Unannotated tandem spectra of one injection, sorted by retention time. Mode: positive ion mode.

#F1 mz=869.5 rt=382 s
446.2|999  447.2|184  448.2|276  449.2|69

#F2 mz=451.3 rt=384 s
448.2|999  449.2|919

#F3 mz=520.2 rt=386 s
267.1|6  333.7|5  358.3|5  416.1|6  418.2|8  478.0|6  490.0|5  498.5|5  498.5|5  517.4|9  517.5|6  520.1|5  520.2|999

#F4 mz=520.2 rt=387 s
520.2|999

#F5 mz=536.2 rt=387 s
167.9|67  195.7|69  219.1|79  241.2|71  258.9|66  267.1|69  328.9|86  354.9|78  359.2|78  417.6|69  418.1|62  425.2|69  460.9|54  464.8|79  488.2|61  534.2|42  536.2|999

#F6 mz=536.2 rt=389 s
131.1|73  264.7|53  330.0|67  375.2|47  405.1|66  480.5|61  523.5|49  534.4|55  536.2|999  536.3|45

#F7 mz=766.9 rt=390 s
268.6|120  277.6|95  370.2|82  432.2|143  438.2|70  466.2|73  476.2|65  494.2|131  517.2|999  517.7|613  518.2|842  518.7|464  519.2|386  519.7|85  520.2|64  572.2|56  574.2|63  766.9|111

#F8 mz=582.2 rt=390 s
177.0|134  223.6|70  262.2|114  273.2|78  294.2|185  295.2|105  298.2|123  312.2|92  342.2|130  365.2|70  386.2|104  397.2|67  400.2|115  409.7|71  412.2|69  432.2|198  494.2|70  582.2|999

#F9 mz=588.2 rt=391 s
520.2|999  521.2|346  522.2|391  523.2|125  585.2|51

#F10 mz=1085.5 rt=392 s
227.0|65  385.1|62  432.2|126  433.2|126  433.2|71  513.4|65  520.2|999  521.3|94  522.2|204  523.2|73  524.2|73  582.2|157  583.2|91  584.2|147  584.3|76  588.2|143  591.2|59  592.2|61

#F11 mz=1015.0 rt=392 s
520.2|999  521.2|215  522.2|163

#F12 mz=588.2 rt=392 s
162.1|65  171.0|65  220.0|70  262.2|61  294.2|56  449.2|53  463.4|51  499.7|67  519.4|61  520.2|999  520.4|64  521.3|263  522.2|435  523.2|233  524.3|54  585.2|73  585.3|56  586.2|81

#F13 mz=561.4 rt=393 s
83.2|66  147.0|76  288.9|98  311.2|76  359.2|70  424.9|85  430.9|67  450.2|70  452.2|67  454.1|66  468.2|79  483.8|66  523.5|70  528.2|73  561.2|92  561.2|78  561.3|70  561.4|999

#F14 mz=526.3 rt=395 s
137.0|49  149.1|43  150.4|55  155.0|70  182.0|46  183.0|99  236.2|48  260.1|46  342.2|48  466.2|225  467.2|69  522.2|61  523.2|999  524.2|348  526.2|89  526.3|57

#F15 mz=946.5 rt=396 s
446.2|999  447.2|324  448.2|427  449.2|120  520.2|228  521.2|151  522.2|171  523.2|60

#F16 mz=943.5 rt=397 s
446.2|999  447.2|274  448.2|416  449.2|76  450.2|48  520.2|471  521.2|162  522.2|114  523.2|54

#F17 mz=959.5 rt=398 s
462.2|999  463.2|264  464.2|300  465.2|154  520.2|865  521.2|248  522.2|319  523.2|69

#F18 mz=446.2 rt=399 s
412.2|15  444.2|346  446.2|999

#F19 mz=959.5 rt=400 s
226.9|46  462.2|999  462.3|42  463.2|223  464.2|447  465.2|55  520.2|531  521.2|182  522.2|136  523.2|90  536.2|41  715.2|41  917.0|55

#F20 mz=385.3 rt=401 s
129.1|66  175.1|70  176.5|95  188.1|61  258.3|75  270.3|57  271.6|55  281.1|60  292.1|81  297.9|61  340.2|87  356.0|81  385.2|158  385.3|999

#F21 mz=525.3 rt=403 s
522.2|999  523.2|796

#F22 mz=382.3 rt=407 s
119.1|62  185.0|71  208.2|69  246.1|114  249.9|80  270.3|66  270.9|62  298.3|113  305.2|75  308.1|80  310.0|88  318.9|69  324.6|85  335.1|82  341.2|55  382.3|999

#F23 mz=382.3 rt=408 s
68.2|33  108.0|28  169.2|26  185.0|26  227.6|34  270.3|26  290.1|31  305.2|28  320.6|31  330.4|30  334.5|26  343.2|26  348.9|30  361.2|35  366.7|33  380.2|31  382.0|41  382.3|999

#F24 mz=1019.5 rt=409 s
73.5|41  130.0|41  179.7|46  226.9|44  270.0|40  282.1|40  396.9|40  520.2|999  520.4|40  520.9|47  521.2|342  522.2|221  522.3|48  523.2|96  855.7|41  866.8|41  954.7|53  986.9|45

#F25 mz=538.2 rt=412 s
129.0|28  247.0|30  265.5|31  349.3|30  405.1|33  409.2|28  424.5|28  454.7|28  461.0|29  463.2|29  480.2|36  497.7|30  502.2|43  504.2|39  536.2|635  536.6|43  538.2|999  538.3|131

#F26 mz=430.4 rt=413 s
164.9|275  226.9|320  247.1|297  293.1|290  311.3|633  311.9|313  313.5|450  332.2|336  352.8|343  353.0|328  366.2|282  368.5|305  368.9|282  374.4|305  376.5|275  391.1|359  430.3|305  430.4|999

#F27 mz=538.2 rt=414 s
184.0|12  227.0|21  254.1|11  270.3|13  315.7|11  478.2|20  502.2|18  503.2|14  504.2|13  504.3|11  509.2|10  520.5|11  524.9|11  535.4|12  536.2|173  536.3|27  538.2|999  538.3|18

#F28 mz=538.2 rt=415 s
69.2|22  135.3|24  146.1|22  154.6|19  188.1|19  210.6|19  246.0|19  340.4|22  356.9|22  414.5|20  466.3|29  467.8|22  503.3|21  516.7|22  536.2|292  536.4|20  538.2|999  538.4|22

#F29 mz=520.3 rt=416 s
147.1|9  220.2|8  335.2|8  361.2|9  404.8|8  421.7|9  429.5|9  438.1|8  450.2|8  480.5|8  484.5|8  486.2|15  517.3|10  517.4|17  518.4|10  520.1|11  520.2|10  520.2|999

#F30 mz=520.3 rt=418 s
146.1|9  159.0|10  254.0|11  272.2|9  276.9|9  278.9|11  317.2|9  375.1|9  406.3|10  427.7|10  437.1|9  482.1|9  517.4|32  518.2|10  518.4|12  520.2|999  520.3|19  520.5|9

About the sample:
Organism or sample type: Cyanobacteria
Mass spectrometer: maXis
Preparation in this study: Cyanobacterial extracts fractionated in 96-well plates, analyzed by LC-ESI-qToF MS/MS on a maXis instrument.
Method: LC-ESI-qToF MS/MS, maXis
Study: Cyanobacteria
